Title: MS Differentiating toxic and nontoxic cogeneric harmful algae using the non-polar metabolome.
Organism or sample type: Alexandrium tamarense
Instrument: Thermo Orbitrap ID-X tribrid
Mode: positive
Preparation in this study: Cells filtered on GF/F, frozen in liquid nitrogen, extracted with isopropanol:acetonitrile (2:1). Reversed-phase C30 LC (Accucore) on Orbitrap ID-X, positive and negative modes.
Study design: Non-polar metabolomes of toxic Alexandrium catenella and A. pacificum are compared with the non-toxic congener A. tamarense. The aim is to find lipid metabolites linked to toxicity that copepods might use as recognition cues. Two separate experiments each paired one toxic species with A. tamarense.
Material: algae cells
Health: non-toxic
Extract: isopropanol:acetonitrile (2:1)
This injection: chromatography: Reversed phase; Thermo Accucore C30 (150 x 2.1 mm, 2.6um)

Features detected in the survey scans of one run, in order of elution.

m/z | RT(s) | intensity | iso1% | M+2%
341.248 | 121 | 4.1e5 | - | -
589.392 | 121 | 3.6e5 | - | -
545.366 | 121 | 3.6e5 | - | -
692.494 | 121 | 3.3e5 | - | -
820.599 | 122 | 1.3e6 | 43 | -
728.425 | 122 | 9.8e5 | 61 | -
1279.247 | 122 | 9.3e5 | - | -
652.442 | 122 | 8.9e5 | 41 | -
658.510 | 122 | 7.6e5 | 54 | -
864.626 | 122 | 6.6e5 | 34 | -
173.448 | 122 | 5.3e5 | - | -
702.536 | 122 | 4.7e5 | 67 | -
595.342 | 122 | 4.7e5 | 62 | -
1078.559 | 122 | 4.4e5 | 76 | -
630.355 | 122 | 4.1e5 | - | -
358.347 | 122 | 3.4e5 | - | -
535.321 | 122 | 2.9e6 | 45 | 6
630.379 | 122 | 1.6e6 | 51 | -
614.484 | 122 | 1.2e6 | 54 | -
570.358 | 122 | 1.1e6 | 51 | -
480.157 | 122 | 9.3e5 | - | -
371.101 | 122 | 9.2e5 | 22 | -
517.310 | 122 | 7.6e5 | 39 | -
712.463 | 122 | 7.1e5 | 33 | -
571.342 | 122 | 7.0e5 | - | -
173.449 | 122 | 6.7e5 | - | -
181.122 | 122 | 5.2e5 | - | -
739.441 | 122 | 4.8e5 | - | -
394.323 | 122 | 3.8e5 | - | -
497.268 | 122 | 3.5e5 | - | -
463.131 | 123 | 2.7e6 | 33 | 12
732.547 | 123 | 2.4e6 | 38 | -
776.573 | 123 | 2.1e6 | 41 | 10
570.458 | 123 | 1.3e6 | 29 | -
752.473 | 123 | 1.1e6 | 50 | -
604.406 | 123 | 1.1e6 | 30 | -
966.547 | 123 | 8.0e5 | 62 | -
445.120 | 123 | 7.6e5 | 26 | -
602.427 | 123 | 7.5e5 | - | -
501.340 | 123 | 7.2e5 | - | -
510.342 | 123 | 6.0e5 | - | -
977.583 | 123 | 5.4e5 | 122 | -
377.236 | 123 | 4.9e5 | - | -
852.478 | 123 | 4.8e5 | - | -
297.083 | 123 | 4.7e5 | - | -
223.064 | 123 | 4.6e5 | - | -
662.907 | 123 | 3.6e5 | - | -
688.521 | 123 | 2.8e6 | 34 | 8
656.437 | 123 | 8.2e5 | - | -
524.416 | 123 | 5.2e5 | - | -
508.188 | 123 | 4.7e5 | - | -
760.500 | 123 | 4.5e5 | 26 | -
645.256 | 123 | 3.7e5 | - | -
666.458 | 123 | 3.6e5 | - | -
526.431 | 124 | 1.4e6 | - | -
482.405 | 124 | 1.4e6 | 30 | -
1306.776 | 124 | 7.2e5 | 69 | -
514.363 | 124 | 4.9e5 | - | -
914.491 | 124 | 4.1e5 | - | -
319.334 | 124 | 3.6e5 | - | -
588.411 | 124 | 1.9e6 | 43 | 8
438.379 | 124 | 1.1e6 | 25 | -
615.404 | 124 | 1.1e6 | - | -
530.348 | 124 | 8.7e5 | 55 | -
309.242 | 124 | 5.9e5 | 29 | -
514.865 | 124 | 5.1e5 | - | -
502.316 | 124 | 5.0e5 | - | -
766.489 | 124 | 4.0e5 | 66 | -
670.453 | 124 | 3.5e5 | 45 | -
391.263 | 125 | 2.6e6 | 31 | -
480.389 | 125 | 1.3e6 | 22 | -
516.389 | 125 | 1.1e6 | - | -
457.314 | 125 | 9.2e5 | 29 | -
607.183 | 125 | 9.1e5 | 30 | -
733.487 | 125 | 5.8e5 | - | -
522.436 | 125 | 5.3e5 | - | -
656.235 | 125 | 4.5e5 | - | -
377.326 | 125 | 4.0e5 | - | -
904.542 | 125 | 3.4e5 | 68 | -
671.272 | 125 | 9.1e5 | 40 | -
520.355 | 125 | 6.7e5 | - | -
758.505 | 125 | 5.7e5 | - | -
373.253 | 125 | 5.0e5 | - | -
562.402 | 125 | 4.8e5 | - | -
385.343 | 125 | 3.6e5 | - | -
285.290 | 126 | 3.1e6 | 20 | -
472.363 | 126 | 1.6e6 | 24 | -
436.363 | 126 | 9.1e5 | - | -
394.353 | 126 | 8.2e5 | 21 | -
589.319 | 126 | 5.3e5 | 29 | -
532.384 | 126 | 4.2e5 | - | -
587.321 | 126 | 4.1e5 | - | -
641.188 | 127 | 2.9e6 | 42 | 15
701.246 | 127 | 2.8e6 | 43 | 11
616.406 | 127 | 8.4e5 | 44 | -
960.553 | 127 | 8.1e5 | 53 | -
413.287 | 127 | 7.7e5 | 25 | -
655.204 | 127 | 6.1e5 | 56 | -
663.170 | 127 | 6.1e5 | 44 | -
433.274 | 127 | 5.3e5 | 27 | -
